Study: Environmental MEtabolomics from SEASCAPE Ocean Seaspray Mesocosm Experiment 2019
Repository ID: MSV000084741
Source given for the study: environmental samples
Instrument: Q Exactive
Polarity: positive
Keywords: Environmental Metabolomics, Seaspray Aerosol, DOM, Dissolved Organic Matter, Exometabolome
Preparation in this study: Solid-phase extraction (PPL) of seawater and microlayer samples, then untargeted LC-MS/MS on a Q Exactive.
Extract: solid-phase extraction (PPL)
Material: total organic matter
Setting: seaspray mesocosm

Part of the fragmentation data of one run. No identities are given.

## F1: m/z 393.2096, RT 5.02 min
m/z  Relative (%)
375.1613  1
393.2097  100

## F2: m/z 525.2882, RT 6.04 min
m/z  Relative (%)
122.0709  1
525.2879  100

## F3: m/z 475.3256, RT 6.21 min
m/z  Relative (%)
117.0545  100

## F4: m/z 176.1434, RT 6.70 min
m/z  Relative (%)
120.0807  100
176.1434  38

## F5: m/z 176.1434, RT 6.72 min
m/z  Relative (%)
120.0807  100
176.1435  41

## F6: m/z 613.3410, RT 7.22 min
m/z  Relative (%)
122.0715  100

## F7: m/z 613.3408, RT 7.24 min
m/z  Relative (%)
122.0718  100

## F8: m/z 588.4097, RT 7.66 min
m/z  Relative (%)
122.0711  100

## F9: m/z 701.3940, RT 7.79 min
m/z  Relative (%)
122.0714  100

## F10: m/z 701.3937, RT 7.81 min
m/z  Relative (%)
122.0711  100

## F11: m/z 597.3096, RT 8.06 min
m/z  Relative (%)
122.0714  100
184.0730  41

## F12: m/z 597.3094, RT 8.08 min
m/z  Relative (%)
122.0713  100
184.0742  64

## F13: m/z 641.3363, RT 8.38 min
m/z  Relative (%)
122.0714  100

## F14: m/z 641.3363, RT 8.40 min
m/z  Relative (%)
122.0714  100

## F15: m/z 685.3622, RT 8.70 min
m/z  Relative (%)
122.0709  100

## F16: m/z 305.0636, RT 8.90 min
m/z  Relative (%)
135.0806  12
157.1013  13
199.1123  17
203.1067  14
213.1282  14
227.1061  13
231.1374  15
241.1222  12
245.1191  16
245.1511  14
259.1313  17
287.1264  18
287.1641  18
305.0666  100

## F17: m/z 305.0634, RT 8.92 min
m/z  Relative (%)
157.1017  10
185.1334  10
199.1117  11
203.1067  11
217.1226  12
227.1070  12
231.1382  10
241.1227  11
245.1183  15
245.1515  12
259.1316  17
287.1249  12
287.1673  10
305.0652  100

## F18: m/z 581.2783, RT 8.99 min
m/z  Relative (%)
122.0713  100
123.0799  52

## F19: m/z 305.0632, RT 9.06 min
m/z  Relative (%)
199.1114  17
203.1061  16
213.1272  16
217.1220  15
231.1019  16
231.1370  17
241.1216  13
245.1186  20
245.1519  16
259.1311  24
259.1679  13
273.0905  18
273.1273  15
305.0656  100

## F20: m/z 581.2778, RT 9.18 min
m/z  Relative (%)
122.0712  100

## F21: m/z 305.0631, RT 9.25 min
m/z  Relative (%)
145.1009  5
185.0952  5
199.1115  7
203.1068  9
213.1270  5
221.1179  5
231.1002  6
231.1359  5
245.1140  6
245.1527  6
259.1312  6
273.0875  5
287.1639  6
305.0653  100

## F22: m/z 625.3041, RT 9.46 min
m/z  Relative (%)
122.0711  100
123.0788  34
184.0730  38

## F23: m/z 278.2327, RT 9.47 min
m/z  Relative (%)
91.0538  51
117.0697  50
200.1064  48
204.1016  52
218.0811  49
218.1176  79
232.1350  51
233.1322  90
246.1129  100
260.1296  68

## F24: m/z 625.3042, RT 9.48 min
m/z  Relative (%)
122.0714  100
123.0796  30
184.0735  59

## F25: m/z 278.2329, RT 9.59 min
m/z  Relative (%)
218.1179  82
232.1336  65
233.1340  100

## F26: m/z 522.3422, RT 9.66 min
m/z  Relative (%)
110.0965  100
150.1273  3
184.0742  3
416.3167  24
434.3272  40
486.3225  14
504.3330  48
522.3463  61

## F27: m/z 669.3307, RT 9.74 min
m/z  Relative (%)
122.0713  100

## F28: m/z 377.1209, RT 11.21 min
m/z  Relative (%)
243.1022  6
243.1383  7
257.1182  7
257.1542  6
271.1343  6
285.1486  8
299.1296  8
299.1661  6
313.1820  6
317.1415  6
319.1156  11
331.1570  5
359.1526  5
377.1248  100

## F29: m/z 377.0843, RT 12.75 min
m/z  Relative (%)
149.0235  24
160.0399  10
193.0502  9
229.1234  11
239.1442  10
257.1185  9
257.1559  10
267.1397  9
271.1341  9
285.1478  13
299.1660  17
303.1603  15
345.1668  13
377.0898  100

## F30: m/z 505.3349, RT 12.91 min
m/z  Relative (%)
505.2426  5
505.2767  12
505.3505  100
505.4273  3

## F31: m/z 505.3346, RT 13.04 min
m/z  Relative (%)
505.2422  6
505.2764  11
505.3498  100
505.4273  3

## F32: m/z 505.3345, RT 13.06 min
m/z  Relative (%)
505.2429  6
505.2765  11
505.3502  100
505.4277  3

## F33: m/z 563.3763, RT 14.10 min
m/z  Relative (%)
255.0486  100

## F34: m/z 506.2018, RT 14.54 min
m/z  Relative (%)
149.0229  100

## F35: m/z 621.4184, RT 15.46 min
m/z  Relative (%)
621.2919  6
621.3405  12
621.4407  100
621.5453  3

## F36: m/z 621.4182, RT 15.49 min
m/z  Relative (%)
621.2910  6
621.3377  10
621.4387  100

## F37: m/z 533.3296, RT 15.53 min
m/z  Relative (%)
104.1068  100

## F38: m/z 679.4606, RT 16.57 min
m/z  Relative (%)
149.0224  83
184.0729  100

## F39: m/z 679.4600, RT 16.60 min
m/z  Relative (%)
184.0742  100

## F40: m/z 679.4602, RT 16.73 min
m/z  Relative (%)
104.1065  70
149.0234  57
184.0723  100

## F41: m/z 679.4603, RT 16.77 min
m/z  Relative (%)
104.1076  100
149.0239  63
184.0737  75
373.0591  65

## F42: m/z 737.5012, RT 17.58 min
m/z  Relative (%)
104.1071  51
132.1017  40
184.0730  62
314.1400  27
574.3923  97
576.4091  100
620.0599  30

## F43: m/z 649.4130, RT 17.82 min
m/z  Relative (%)
104.1070  100
132.1025  40
184.0735  73

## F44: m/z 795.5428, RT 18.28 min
m/z  Relative (%)
104.1066  100

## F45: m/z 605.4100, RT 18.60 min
m/z  Relative (%)
562.3644  41
563.3838  100

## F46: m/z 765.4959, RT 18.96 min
m/z  Relative (%)
104.1067  100
184.0737  69

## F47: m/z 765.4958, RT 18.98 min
m/z  Relative (%)
104.1068  100
149.0236  35
184.0737  71

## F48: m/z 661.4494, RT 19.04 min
m/z  Relative (%)
184.0726  76
619.4246  100
620.4270  27

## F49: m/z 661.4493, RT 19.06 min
m/z  Relative (%)
184.0731  39
619.4265  100
620.4284  26

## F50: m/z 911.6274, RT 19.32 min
m/z  Relative (%)
117.0547  82
184.0727  100

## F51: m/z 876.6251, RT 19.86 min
m/z  Relative (%)
73.0646  33
87.0438  17
95.3608  4
145.0860  100

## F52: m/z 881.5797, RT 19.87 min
m/z  Relative (%)
74.0452  49
88.9060  52
104.1066  62
117.0548  63
220.8315  54
229.8576  60
269.1065  61
398.1307  63
514.8027  60
572.7524  57
619.4543  100
751.7018  57
776.2954  63

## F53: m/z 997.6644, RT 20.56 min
m/z  Relative (%)
780.1237  100
856.6844  97

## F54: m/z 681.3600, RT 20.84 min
m/z  Relative (%)
236.1493  81
297.1826  41
355.1888  100
407.1680  93

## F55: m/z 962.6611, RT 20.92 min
m/z  Relative (%)
62.7034  5
73.0645  41
87.0439  21
145.0857  100
206.4789  7
